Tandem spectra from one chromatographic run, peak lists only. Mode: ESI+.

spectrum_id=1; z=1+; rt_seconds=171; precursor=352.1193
#m/z	intensidade %
347.112	20.4
329.102	100.0
319.117	12.1
311.091	33.8
301.107	83.7
283.096	22.9
265.086	6.0
220.119	77.5
136.062	27.3
84.960	28.7

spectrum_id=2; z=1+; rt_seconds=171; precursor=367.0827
#m/z	intensidade %
344.067	100.0
326.056	77.0
312.040	22.1
300.041	8.8
286.024	12.5
283.003	15.1
282.030	37.4
267.006	10.1
227.983	15.6
211.987	8.6

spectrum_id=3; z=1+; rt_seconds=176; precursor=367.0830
#m/z	intensidade %
344.066	100.0
343.882	6.5
326.056	62.7
312.040	19.3
300.040	7.9
298.063	6.1
286.024	7.8
283.001	10.5
282.029	39.3
227.983	10.9

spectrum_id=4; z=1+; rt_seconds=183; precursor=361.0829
#m/z	intensidade %
361.080	3.7
282.115	5.8
225.120	5.1
124.087	100.0
123.079	40.3
110.072	56.0

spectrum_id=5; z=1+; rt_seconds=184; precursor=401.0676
#m/z	intensidade %
378.051	100.0
360.040	84.1
332.046	27.0
318.030	31.5
316.015	33.8
314.035	89.5
304.051	11.8
288.020	10.1
286.040	24.2
179.987	8.7

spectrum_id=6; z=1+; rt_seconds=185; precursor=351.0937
#m/z	intensidade %
305.087	38.3
283.105	100.0
214.033	3.6
90.977	59.1
76.906	3.8

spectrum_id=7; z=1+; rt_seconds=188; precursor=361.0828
#m/z	intensidade %
361.082	5.6
282.115	5.9
221.140	3.9
124.087	100.0
123.079	40.1
110.072	60.7

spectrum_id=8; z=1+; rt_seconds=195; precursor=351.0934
#m/z	intensidade %
321.191	4.0
305.088	33.2
283.152	5.1
283.105	83.3
90.977	100.0
76.902	4.9
76.898	3.2

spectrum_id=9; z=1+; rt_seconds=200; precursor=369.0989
#m/z	intensidade %
346.082	5.9
328.072	13.0
282.066	4.0
272.010	8.0
253.998	100.0
228.019	7.1
226.004	11.1
210.009	10.9
158.964	3.5
90.977	19.0

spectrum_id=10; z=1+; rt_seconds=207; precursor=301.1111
#m/z	intensidade %
301.107	4.4
283.106	3.4
273.112	10.1
255.101	16.6
212.096	4.4
90.977	100.0

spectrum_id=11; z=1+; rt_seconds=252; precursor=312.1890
#m/z	intensidade %
312.189	100.0
251.136	30.9
225.158	7.7
208.131	7.8
182.151	25.1
153.027	14.9
90.977	4.3
84.043	3.4
76.898	4.4
76.894	3.3

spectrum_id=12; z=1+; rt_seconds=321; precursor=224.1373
#m/z	intensidade %
224.137	15.5
200.972	14.1
182.985	10.0
177.956	8.3
159.969	74.0
156.982	6.3
155.975	17.8
141.959	84.9
131.974	24.4
113.964	100.0

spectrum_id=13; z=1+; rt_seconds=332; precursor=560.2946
#m/z	intensidade %
560.293	100.0
464.309	2.9
308.156	3.3
308.122	37.5
275.162	67.5
209.053	20.9
76.897	3.7
76.893	4.6
76.889	2.8
76.883	2.7

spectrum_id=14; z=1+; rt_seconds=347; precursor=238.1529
#m/z	intensidade %
238.152	100.0
197.130	24.2
173.978	9.8
149.963	3.9
142.158	4.4
76.897	7.8
76.893	9.3
76.888	10.1
76.882	7.4
76.875	4.6

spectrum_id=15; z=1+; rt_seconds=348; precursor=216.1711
#m/z	intensidade %
216.171	45.9
199.144	7.0
174.956	17.3
169.951	13.1
151.940	100.0
133.930	56.1
92.950	9.1
76.894	8.2
76.889	7.6
76.878	7.3

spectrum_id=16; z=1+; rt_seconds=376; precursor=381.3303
#m/z	intensidade %
381.330	100.0
365.298	2.7
363.319	6.3
347.289	1.9
145.043	14.6
129.048	11.2
76.900	1.9
76.896	1.6
76.891	1.5
76.885	1.1

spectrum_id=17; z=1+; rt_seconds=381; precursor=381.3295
#m/z	intensidade %
381.330	100.0
365.299	3.8
363.319	7.2
347.287	2.2
242.828	0.7
145.043	14.7
131.027	1.8
129.048	12.3
113.017	1.1
95.016	0.8

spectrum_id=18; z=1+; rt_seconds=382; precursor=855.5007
#m/z	intensidade %
437.193	100.0
150.027	4.2
149.023	20.6
85.102	12.8

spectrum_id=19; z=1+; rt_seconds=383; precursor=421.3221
#m/z	intensidade %
376.202	9.7
168.037	3.4
167.033	3.9
151.028	35.6
150.027	83.2
149.023	100.0
90.977	3.1
87.108	3.3
86.105	21.6
85.102	47.8

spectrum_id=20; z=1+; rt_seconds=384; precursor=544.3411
#m/z	intensidade %
544.336	100.0
503.267	7.6
445.267	31.7
399.261	10.1
374.229	12.2
367.142	9.6
355.235	5.4
349.132	20.3
219.128	6.3
76.899	4.3

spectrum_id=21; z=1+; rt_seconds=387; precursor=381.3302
#m/z	intensidade %
381.329	100.0
365.299	3.2
363.319	7.4
347.287	2.5
147.022	1.3
145.043	16.3
131.027	2.5
129.048	10.9
113.016	0.7
95.016	0.7

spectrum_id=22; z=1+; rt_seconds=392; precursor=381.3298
#m/z	intensidade %
381.330	100.0
365.297	3.6
363.319	6.8
347.287	2.1
147.022	1.2
145.043	14.4
131.027	1.6
129.048	11.4
113.017	1.2
95.016	0.7

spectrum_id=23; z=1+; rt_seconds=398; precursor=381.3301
#m/z	intensidade %
381.329	100.0
365.300	4.2
363.318	7.1
347.287	2.4
340.356	3.1
168.208	0.9
145.043	14.7
131.027	2.3
129.048	11.1
113.017	1.1

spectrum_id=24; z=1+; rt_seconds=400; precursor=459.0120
#m/z	intensidade %
426.985	100.0
409.959	55.4
362.033	62.5
361.026	10.2
346.015	23.9
345.007	77.7
319.027	16.8
318.020	40.1
317.011	20.0
292.003	34.4

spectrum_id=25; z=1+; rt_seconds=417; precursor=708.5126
#m/z	intensidade %
663.453	41.8
607.392	57.5
551.329	49.1
495.338	4.9
495.266	100.0
439.204	53.1
383.141	22.9
327.078	12.7

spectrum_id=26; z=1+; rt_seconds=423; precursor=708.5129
#m/z	intensidade %
663.454	47.5
607.390	50.7
607.295	3.5
551.329	45.6
495.266	100.0
439.203	47.5
383.141	23.5
327.078	9.2

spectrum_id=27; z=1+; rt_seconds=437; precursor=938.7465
#m/z	intensidade %
447.346	3.9
307.190	6.0
167.034	25.1
149.023	100.0
141.164	3.4
85.102	11.1

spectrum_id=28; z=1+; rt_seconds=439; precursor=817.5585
#m/z	intensidade %
469.329	100.0
371.219	52.3
329.172	12.7
189.016	5.4

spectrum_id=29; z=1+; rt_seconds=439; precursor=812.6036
#m/z	intensidade %
205.086	4.1
167.034	17.4
149.023	100.0
85.102	10.2

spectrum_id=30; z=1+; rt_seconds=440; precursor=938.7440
#m/z	intensidade %
447.347	3.1
307.190	5.7
167.034	27.9
149.023	100.0
141.164	4.5
85.102	11.2

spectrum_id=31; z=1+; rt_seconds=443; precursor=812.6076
#m/z	intensidade %
205.086	5.2
167.034	15.2
149.023	100.0
85.102	10.4

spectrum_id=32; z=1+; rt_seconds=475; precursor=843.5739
#m/z	intensidade %
439.282	100.0
427.282	78.2
315.156	18.0

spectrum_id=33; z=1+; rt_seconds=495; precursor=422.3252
#m/z	intensidade %
169.039	5.0
168.037	4.2
152.031	33.5
151.028	92.7
150.027	100.0
149.023	85.1
127.148	3.9
87.108	8.3
86.105	44.4
85.102	71.1

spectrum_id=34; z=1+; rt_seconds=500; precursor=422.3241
#m/z	intensidade %
169.039	3.1
152.031	28.7
151.028	89.7
150.027	100.0
149.023	80.4
127.148	3.0
87.108	7.2
86.105	36.9
85.102	61.3

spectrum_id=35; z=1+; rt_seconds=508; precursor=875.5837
#m/z	intensidade %
811.530	4.9
694.240	4.9
457.321	15.4
457.270	100.0
456.315	30.2
455.312	17.7
443.302	16.5
442.300	31.3
441.298	18.0
76.871	5.1

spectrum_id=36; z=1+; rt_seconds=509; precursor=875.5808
#m/z	intensidade %
564.915	4.1
457.269	100.0
456.315	31.5
455.310	16.2
443.303	20.2
442.301	29.3
441.296	12.4
392.747	3.5
391.809	3.8
319.311	4.5

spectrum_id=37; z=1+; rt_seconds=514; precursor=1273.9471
#m/z	intensidade %
419.315	6.6
275.164	7.0
150.027	11.4
149.023	100.0
127.148	3.7
85.102	15.8

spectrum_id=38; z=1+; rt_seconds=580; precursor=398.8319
#m/z	intensidade %
330.847	4.8
194.935	8.8
138.008	3.9
116.120	4.1
90.977	100.0
86.109	4.0
76.883	6.9
76.879	9.1
76.874	5.9

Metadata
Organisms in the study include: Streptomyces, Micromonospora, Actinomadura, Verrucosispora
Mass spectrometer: Q Exactive
Method: Q Exactive, C18, positive mode
Extract: ethyl acetate
Material: bacterial culture crude extract
Medium: medium A1
Time: 7 days
Strain: PTE-052
Study: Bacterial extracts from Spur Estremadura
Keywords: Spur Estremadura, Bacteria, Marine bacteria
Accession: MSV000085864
